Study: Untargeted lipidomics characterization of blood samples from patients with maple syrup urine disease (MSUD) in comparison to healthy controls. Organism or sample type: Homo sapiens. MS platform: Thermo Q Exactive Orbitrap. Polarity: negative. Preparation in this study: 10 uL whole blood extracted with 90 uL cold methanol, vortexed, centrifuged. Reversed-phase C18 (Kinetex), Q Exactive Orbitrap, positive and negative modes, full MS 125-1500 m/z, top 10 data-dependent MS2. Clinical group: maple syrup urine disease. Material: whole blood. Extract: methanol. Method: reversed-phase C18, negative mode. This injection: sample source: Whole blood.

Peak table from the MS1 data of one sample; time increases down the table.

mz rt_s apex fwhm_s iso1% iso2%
269.2485 152 4.4e6 4 18 2
307.2642 152 2.1e6 3 21 -
595.4944 152 8.8e5 5 37 9
369.3009 152 6.2e5 4 25 -
818.5195 152 2.9e5 5 42 -
590.3827 152 2.6e5 3 - -
866.5190 152 2.3e5 6 60 -
493.3358 154 7.2e5 3 33 -
610.4090 154 2.8e5 3 28 -
868.5340 154 2.3e5 8 54 -
842.5188 155 1.0e6 8 49 27
295.2641 155 4.2e5 4 26 -
333.2799 155 2.4e5 3 22 -
830.5187 155 2.9e5 13 - -
848.5659 155 4.2e6 5 48 14
720.8972 156 7.1e5 2 68 -
383.3167 156 4.9e5 4 26 -
812.5083 156 4.2e5 16 47 -
846.5499 156 5.4e5 6 49 -
158.9743 157 1.2e6 42 - -
575.4683 157 2.3e5 10 40 -
283.2640 157 2.3e8 3 20 2
567.5355 157 7.2e6 3 39 8
365.2671 157 3.5e6 3 23 3
613.5595 157 2.9e6 4 45 12
589.5175 157 1.9e6 3 41 8
201.9279 157 1.0e6 3 - -
746.4979 157 6.0e5 5 41 12
874.5814 157 5.1e5 7 50 -
381.2408 157 3.5e5 3 31 -
383.1891 157 3.2e5 3 - -
463.3458 157 2.8e5 3 27 -
605.4918 157 2.4e5 3 - -
343.2849 157 2.3e5 3 22 19
351.2513 157 2.3e5 4 - -
313.0784 157 2.2e5 3 - -
814.5239 159 6.0e5 11 43 25
772.5134 159 5.5e5 5 45 -
872.5659 159 3.1e5 9 54 -
309.2799 160 1.9e6 3 21 -
468.2387 160 6.0e5 5 54 -
770.4981 160 3.5e5 14 - -
417.3222 160 1.1e6 4 28 4
456.2389 160 4.3e5 5 41 -
824.5085 161 3.3e5 3 45 -
826.5243 161 5.3e5 8 48 -
850.5242 161 2.5e5 7 56 -
852.5389 161 2.4e5 6 48 -
397.3323 163 8.5e5 4 27 4
796.5138 163 4.1e5 15 - -
481.2467 163 3.0e5 6 51 -
469.2461 163 2.7e5 5 51 -
901.6655 164 3.1e5 4 59 20
798.5292 164 4.3e5 12 49 26
297.2798 164 4.2e5 5 22 -
876.5974 165 1.2e6 5 49 16
832.5709 165 1.1e6 5 50 -
1144.0646 165 3.9e5 3 31 -
1141.0913 166 1.2e6 3 32 7
607.4219 166 6.5e5 4 39 -
831.5591 166 5.0e5 7 - -
141.0156 166 8.0e5 23 - -
854.4980 167 3.4e6 3 54 16
557.4575 167 6.2e5 5 38 -
757.9157 167 5.7e5 3 84 -
457.2467 167 2.5e5 4 52 -
705.5192 168 1.7e6 3 40 11
856.5703 168 2.4e5 8 46 -
1151.7058 168 1.6e6 3 62 23
411.3480 168 3.3e5 6 25 -
482.2545 169 3.1e6 4 49 -
830.4981 169 2.1e6 3 55 -
794.5095 169 1.1e6 3 43 -
830.5557 169 9.9e5 7 - -
965.5163 169 6.8e5 4 55 17
329.2882 169 6.3e5 17 - -
708.4825 169 4.6e5 3 43 11
375.2936 169 4.0e5 16 - -
470.2543 170 5.4e5 4 54 -
754.5030 170 4.1e5 7 45 -
311.2956 170 5.0e6 3 21 2
731.5348 170 1.6e6 3 40 10
756.5180 170 2.4e5 6 47 -
679.3171 171 1.0e6 3 41 10
834.5851 171 3.8e5 7 48 13
780.5185 171 3.7e5 8 46 -
337.3113 172 4.5e5 3 22 -
389.3094 172 4.7e6 18 24 3
807.5024 172 1.5e6 3 - -
881.5187 172 4.4e5 3 51 -
459.3269 173 3.4e6 6 35 6
806.4983 173 1.5e6 6 - -
719.5348 173 4.7e5 3 39 -
635.4529 173 2.8e5 4 43 -
833.5183 174 6.5e6 3 - -
857.5185 174 5.9e6 3 53 -
832.5137 174 2.9e6 4 - -
777.5766 174 2.7e5 3 45 -
760.5136 174 2.6e5 3 38 32
782.4982 175 2.2e6 3 48 -
425.3637 175 6.6e5 4 32 -
693.4500 175 4.6e5 3 43 -
758.4978 175 3.7e5 3 40 -
669.4504 175 2.9e5 4 40 -
883.5343 175 2.2e6 3 53 -
580.3391 175 1.2e6 3 38 -
860.6006 175 2.7e5 5 47 21
858.5859 175 2.6e5 8 - -
449.2945 175 2.3e5 13 - -
830.4957 176 3.5e5 5 49 -
808.5137 176 1.0e7 5 49 -
859.5326 176 1.9e6 5 48 -
745.5037 176 2.7e5 2 47 15
784.5131 177 1.2e6 5 47 -
461.3636 177 4.7e5 3 31 -
325.3111 177 2.5e5 5 25 -
1123.0796 177 2.6e5 4 34 -
733.5505 178 2.1e7 3 43 10
719.4661 178 8.5e5 3 44 -
796.5137 178 8.1e5 3 44 -
659.5121 178 7.3e5 3 39 -
645.4501 178 4.7e5 3 47 8
719.5343 178 4.4e5 3 39 -
815.5540 178 4.1e5 3 51 -
871.5345 178 3.8e5 3 54 -
892.6011 178 2.5e5 3 - -
847.5347 178 2.4e5 2 - -
736.5139 178 1.9e6 3 41 12
734.4985 178 7.0e5 3 40 -
439.3792 178 3.7e5 4 28 -
822.5292 178 3.0e5 5 41 -
564.3440 179 1.1e7 4 37 8
671.4659 179 8.3e6 4 41 10
695.4658 179 3.1e6 3 41 -
845.5067 179 9.3e5 3 - -
519.3477 179 5.4e5 4 32 -
346.1772 179 3.5e5 2 - -
745.5511 179 2.7e5 4 - -
734.4621 179 2.5e5 4 - -
834.5291 180 5.7e7 4 56 -
759.5657 180 1.4e7 3 46 12
760.5145 180 3.4e6 3 44 -
909.5491 180 1.1e6 3 59 -
721.4799 180 1.1e6 4 48 -
856.5113 180 7.7e5 3 - -
1285.7630 180 4.7e5 3 - -
685.5271 180 4.3e5 3 43 -
1225.7421 180 3.3e5 3 74 -
763.5335 180 2.6e5 3 - -
887.6832 180 2.3e5 4 42 -
885.5497 181 3.8e7 3 52 -
747.5188 181 6.5e5 3 56 -
1483.0003 181 2.7e5 3 100 -
810.5291 181 1.3e8 3 48 -
786.5291 181 1.0e7 4 47 -
861.5497 181 7.6e6 3 51 15
697.4811 181 2.0e6 4 43 -
911.5646 181 1.3e6 3 48 -
832.5113 181 1.1e6 4 46 -
814.5424 181 6.9e5 2 - -
265.1478 181 2.7e5 14 - -
202.6341 181 2.6e5 3 - -
910.4563 181 2.5e5 4 83 -
836.5438 183 3.4e7 5 50 -
747.5659 183 5.2e6 3 43 11
824.5446 183 3.0e6 5 47 -
311.1686 183 2.0e6 13 18 5
339.3266 183 1.3e6 3 20 -
365.3423 183 6.4e5 4 24 -
445.3686 183 4.4e5 5 31 -
858.5244 183 4.4e5 6 - -
779.5925 183 3.9e5 3 - -
679.4709 183 2.6e5 3 - -
887.5604 183 6.2e6 6 52 18
647.4657 183 1.0e6 3 35 8
773.5340 183 8.3e5 3 79 35
777.5766 183 6.8e5 3 45 -
1082.6842 183 4.9e5 3 65 -
705.4863 183 4.2e5 5 36 -
760.4893 183 3.7e5 5 - -
818.5338 183 2.5e5 4 60 -
812.5397 184 2.3e7 7 49 -
673.4813 184 6.7e6 3 42 10
850.5596 184 4.5e5 8 51 -
773.5816 184 2.9e5 4 - -
686.4776 184 2.8e5 4 - -
453.3947 184 2.5e5 5 34 -
762.5306 185 8.8e6 4 46 -
820.5496 185 5.0e5 4 49 -
747.4968 185 3.4e5 5 - -
800.5455 185 2.3e5 5 - -
761.5814 187 1.1e8 4 46 12
838.5599 187 3.0e7 5 49 -
687.5431 187 3.6e6 4 47 -
920.6315 187 2.3e6 4 54 -
863.5651 187 2.1e6 4 - -
723.4971 187 1.7e6 5 49 11
786.5054 187 1.0e6 4 56 -
913.5809 187 9.0e5 4 55 -
860.6094 187 5.3e5 4 66 -
